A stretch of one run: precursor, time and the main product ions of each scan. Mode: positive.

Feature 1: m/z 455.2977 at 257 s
153.1034 9 | 157.0606 22 | 247.1734 8 | 249.0700 11 | 273.1008 12 | 358.2965 9 | 395.2721 8 | 413.6947 8
453.2957 33 | 455.2947 100

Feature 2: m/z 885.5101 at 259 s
343.1644 39 | 344.1651 10 | 508.2470 11 | 509.2529 9 | 635.3433 24 | 636.3522 9 | 760.4296 37 | 761.4434 13
883.4954 42 | 885.5096 100

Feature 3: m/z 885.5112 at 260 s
343.1649 23 | 344.1710 5 | 508.2470 10 | 510.2667 6 | 635.3447 21 | 636.3438 11 | 760.4253 15 | 761.4299 14
883.4938 23 | 885.5126 100

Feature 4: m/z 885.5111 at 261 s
343.1665 9 | 344.1634 4 | 509.2569 8 | 510.2514 5 | 635.3416 10 | 636.3557 6 | 760.4272 21 | 761.4405 7
883.4950 32 | 885.5084 100

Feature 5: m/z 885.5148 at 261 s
343.1622 16 | 344.1637 7 | 633.3400 6 | 634.3315 8 | 635.3517 18 | 636.3350 6 | 760.4274 20 | 761.4258 10
883.4883 25 | 885.5113 100

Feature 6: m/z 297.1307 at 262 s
155.1055 13 | 177.0530 9 | 177.1244 10 | 215.1281 18 | 237.1051 12 | 258.1236 15 | 259.0081 10 | 268.8056 10
289.2043 15 | 297.1340 100

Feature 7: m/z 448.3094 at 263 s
121.0669 13 | 147.1187 16 | 161.1284 20 | 195.1373 52 | 212.1487 11 | 235.1689 44 | 317.2528 13 | 335.2478 14
355.2678 14 | 448.3054 100

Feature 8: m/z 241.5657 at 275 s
101.0063 45 | 119.0154 15 | 137.0106 12 | 142.0319 25 | 142.0661 75 | 143.0735 14 | 188.0488 16 | 188.0761 44
190.0313 100 | 191.0406 23

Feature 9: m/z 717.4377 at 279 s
135.0798 16 | 171.0851 16 | 173.0939 13 | 207.1336 24 | 267.1767 35 | 268.1789 17 | 341.2210 34 | 342.2137 15
359.2206 100 | 360.2238 46

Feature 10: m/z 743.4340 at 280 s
207.1402 20 | 267.1721 35 | 271.2451 22 | 293.1261 26 | 341.2137 47 | 359.2228 100 | 360.2267 26 | 367.2359 23
385.2362 30 | 417.3053 19

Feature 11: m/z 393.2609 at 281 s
257.1607 3 | 259.1658 3 | 313.8452 3 | 315.1410 3 | 329.8169 3 | 333.2424 9 | 376.2763 5 | 391.1985 8
391.2501 6 | 393.2626 100

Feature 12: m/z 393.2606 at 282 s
93.0679 4 | 169.0322 4 | 294.3003 4 | 333.2272 6 | 355.1838 5 | 357.1353 3 | 357.2447 3 | 377.2926 4
391.2461 7 | 393.2620 100

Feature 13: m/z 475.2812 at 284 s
127.0745 61 | 183.1163 51 | 235.1198 61 | 401.2380 58 | 430.3163 51 | 457.3541 51 | 458.2943 68 | 472.3228 52
473.2690 99 | 473.3007 100

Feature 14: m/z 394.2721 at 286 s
126.0927 14 | 176.9865 13 | 177.0099 15 | 253.1544 17 | 283.1509 26 | 333.1410 13 | 333.2330 25 | 341.1371 15
341.2471 15 | 394.2708 100

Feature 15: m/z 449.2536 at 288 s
131.0854 12 | 160.1270 11 | 189.1316 11 | 229.1241 10 | 251.1529 11 | 275.2043 12 | 409.2349 23 | 414.3002 24
447.2686 25 | 449.2529 100

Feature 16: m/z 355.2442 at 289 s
159.1147 16 | 161.1299 15 | 185.0239 12 | 199.1460 14 | 210.1331 12 | 235.1662 14 | 324.7102 12 | 353.1966 12
353.2596 11 | 355.2461 100

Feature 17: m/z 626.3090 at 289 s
299.2554 4 | 344.1706 7 | 345.1775 8 | 470.2640 10 | 532.1740 5 | 593.3350 5 | 595.3500 15 | 622.0302 5
623.0323 100 | 624.0369 27

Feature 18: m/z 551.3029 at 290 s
123.1172 3 | 175.1478 3 | 189.1634 5 | 217.1586 6 | 263.1834 3 | 271.2060 3 | 317.2107 5 | 435.3306 4
453.3293 4 | 551.3051 100

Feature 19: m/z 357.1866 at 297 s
113.0525 8 | 159.1167 9 | 187.1500 12 | 198.1388 10 | 221.1188 9 | 229.1355 10 | 245.8893 9 | 322.1618 9
337.2862 26 | 357.1897 100

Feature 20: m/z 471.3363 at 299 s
171.1376 100 | 172.1417 14 | 453.3073 19 | 469.2048 6

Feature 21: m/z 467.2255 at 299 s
147.1154 6 | 171.1375 100 | 448.2556 4 | 453.3063 20 | 467.2255 20

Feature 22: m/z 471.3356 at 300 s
171.1373 100 | 172.1411 14 | 453.3055 15 | 454.3084 5 | 471.3328 4

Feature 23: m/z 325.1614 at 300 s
87.0471 7 | 98.9867 7 | 102.0510 7 | 120.0908 7 | 183.1156 8 | 195.0755 7 | 217.0847 6 | 265.1442 19
323.1852 24 | 325.1634 100

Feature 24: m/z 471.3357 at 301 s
171.1377 100 | 172.1409 13 | 453.3078 11 | 471.3307 4

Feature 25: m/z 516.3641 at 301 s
133.0853 4 | 171.1375 100 | 172.1411 11 | 497.3331 18 | 498.3350 6 | 514.3582 25

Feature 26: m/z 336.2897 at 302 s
107.0872 24 | 161.1345 33 | 168.0801 33 | 175.1503 20 | 195.0885 29 | 195.1436 22 | 204.1466 21 | 207.0850 30
222.1020 100 | 336.2853 80

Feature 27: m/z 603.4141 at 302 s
89.0590 5 | 171.1372 100 | 172.1402 9 | 585.3855 11 | 586.3918 5 | 603.4136 17

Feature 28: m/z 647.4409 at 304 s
89.0594 5 | 133.0851 5 | 171.1376 100 | 172.1419 10 | 629.4140 14 | 630.4119 6 | 647.4407 17

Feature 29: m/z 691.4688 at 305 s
89.0596 9 | 133.0842 7 | 171.1374 100 | 172.1418 10 | 673.4391 14 | 674.4393 4 | 691.4653 22

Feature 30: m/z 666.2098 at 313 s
335.1721 11 | 339.2890 19 | 357.1496 18 | 454.1173 10 | 516.1623 12 | 575.1734 15 | 648.2119 40 | 649.2108 25
650.2069 43 | 666.2090 100

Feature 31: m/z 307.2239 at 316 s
83.0504 4 | 98.0948 3 | 134.1110 4 | 153.1374 4 | 219.1118 4 | 252.2316 4 | 289.0252 4 | 290.2630 4
292.0727 4 | 307.2234 100

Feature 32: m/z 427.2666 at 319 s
95.0866 5 | 147.1169 8 | 254.2464 7 | 285.2035 5 | 285.2421 100 | 286.2462 28 | 287.2489 9 | 408.2553 15
409.2517 9 | 425.2157 11

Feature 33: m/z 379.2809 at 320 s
148.0882 3 | 179.1849 2 | 184.9558 2 | 227.1967 2 | 245.1357 2 | 246.1400 3 | 370.7215 2 | 373.7590 2
377.2669 23 | 379.2834 100

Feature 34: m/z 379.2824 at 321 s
135.1174 4 | 156.1844 3 | 190.1265 2 | 285.2101 2 | 306.3027 2 | 361.2260 2 | 362.7823 3 | 377.2222 2
377.2627 13 | 379.2814 100

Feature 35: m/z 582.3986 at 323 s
133.0839 4 | 175.1113 4 | 177.1131 4 | 262.1759 4 | 534.3592 4 | 546.3778 5 | 564.3946 19 | 565.3954 4
579.2433 5 | 582.3981 100

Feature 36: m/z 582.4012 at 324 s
99.0826 4 | 197.1510 5 | 244.1649 5 | 519.2578 4 | 547.4030 5 | 564.3858 16 | 565.4033 8 | 579.2772 13
580.2787 5 | 582.3988 100

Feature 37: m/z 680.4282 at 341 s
118.0838 2 | 199.1667 2 | 507.2722 4 | 680.4272 100

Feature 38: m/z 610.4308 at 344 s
163.0360 5 | 193.0496 8 | 199.1685 29 | 207.0645 13 | 237.0733 12 | 399.1084 5 | 429.1198 8 | 591.1495 6
592.4169 8 | 610.4319 100

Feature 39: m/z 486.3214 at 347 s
144.0640 10 | 149.0301 7 | 166.0524 61 | 208.0629 51 | 240.9830 7 | 313.2746 100 | 314.2747 23 | 419.1818 18
442.1967 7 | 446.2472 8

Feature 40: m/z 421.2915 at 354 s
89.0600 4 | 133.0874 10 | 136.1100 3 | 177.1095 5 | 196.8934 2 | 227.2063 2 | 281.1002 2 | 283.1637 2
419.2733 10 | 421.2922 100

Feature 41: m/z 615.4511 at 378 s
89.0594 7 | 133.0855 6 | 227.2005 100 | 228.2030 15 | 597.4206 11 | 598.4247 4 | 615.4511 12

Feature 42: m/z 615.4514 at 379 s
89.0592 7 | 133.0853 9 | 177.1123 6 | 227.2003 100 | 228.2037 14 | 597.4214 20 | 598.4256 8 | 615.4515 23

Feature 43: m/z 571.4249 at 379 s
89.0594 4 | 133.0853 6 | 227.2002 100 | 228.2035 14 | 553.3959 15 | 554.3958 5 | 571.4245 9

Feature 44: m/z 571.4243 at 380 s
89.0589 4 | 133.0851 5 | 227.2004 100 | 228.2040 15 | 553.3959 15 | 554.3970 6 | 571.4255 10

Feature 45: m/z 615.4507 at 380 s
89.0594 5 | 133.0855 7 | 227.2002 100 | 228.2042 14 | 597.4216 12 | 598.4238 4 | 615.4508 15

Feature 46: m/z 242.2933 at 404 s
85.1012 100 | 86.1042 27 | 99.1190 31 | 144.9632 36 | 219.9687 23 | 225.0449 29

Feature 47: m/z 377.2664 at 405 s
107.0660 10 | 111.0950 9 | 133.0903 9 | 178.1539 10 | 195.1221 18 | 237.0829 9 | 243.1933 9 | 327.2747 9
375.3885 10 | 377.2690 100

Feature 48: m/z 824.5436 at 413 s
255.2303 5 | 256.2332 2 | 595.3316 2 | 596.3347 2 | 820.5865 4 | 821.4818 2 | 821.6006 1 | 824.5427 100

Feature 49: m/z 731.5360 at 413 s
89.0586 4 | 133.0850 8 | 255.2318 100 | 256.2350 18 | 713.5025 10 | 714.5077 5 | 731.5346 28

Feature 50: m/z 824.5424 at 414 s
89.0589 3 | 133.0876 2 | 255.2338 4 | 256.2373 3 | 257.2362 2 | 595.3251 2 | 703.3630 1 | 820.5955 2
821.6218 2 | 824.5458 100

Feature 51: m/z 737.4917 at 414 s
735.4869 100 | 737.4943 10

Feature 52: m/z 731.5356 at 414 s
89.0592 6 | 133.0848 6 | 255.2322 100 | 256.2346 15 | 713.5057 11 | 731.5360 34

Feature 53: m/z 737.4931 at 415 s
735.4868 100 | 737.4935 12

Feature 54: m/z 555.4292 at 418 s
255.2319 100 | 256.2351 19 | 537.4020 16 | 555.4280 6

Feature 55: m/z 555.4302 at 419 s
255.2320 100 | 256.2346 16 | 537.4011 15 | 538.4048 6 | 555.4279 8

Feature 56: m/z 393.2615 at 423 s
109.1006 6 | 124.1220 5 | 132.0891 6 | 145.0936 7 | 157.0999 6 | 199.1492 9 | 276.1783 5 | 318.1654 8
391.3523 5 | 393.2584 100

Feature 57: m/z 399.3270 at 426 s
81.0703 100 | 95.0862 55 | 111.1174 77 | 147.0772 67 | 173.1245 60 | 189.1262 56 | 381.3124 96 | 382.3189 78
397.2450 59 | 397.3327 55

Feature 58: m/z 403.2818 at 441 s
86.1038 3 | 134.0621 2 | 139.1096 2 | 245.2293 2 | 250.2084 3 | 348.7284 2 | 386.3162 2 | 395.1593 2
401.3445 2 | 403.2825 100

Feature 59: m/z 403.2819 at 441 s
119.0866 1 | 121.0992 2 | 129.0538 2 | 196.0148 1 | 197.0221 1 | 225.1914 1 | 297.2390 1 | 343.2627 1
401.2511 1 | 403.2811 100

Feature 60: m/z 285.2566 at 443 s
81.0693 9 | 101.0611 11 | 131.0863 15 | 134.1098 11 | 135.1130 9 | 173.1321 14 | 187.1530 14 | 191.1715 9
268.3028 17 | 285.2582 100

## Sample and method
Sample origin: Homo sapiens
MS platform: maXis
Study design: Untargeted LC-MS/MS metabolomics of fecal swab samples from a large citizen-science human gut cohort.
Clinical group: unhealthy (not otherwise specified)
Material: feces
Extract: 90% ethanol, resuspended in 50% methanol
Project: AmericanGut3K dataset
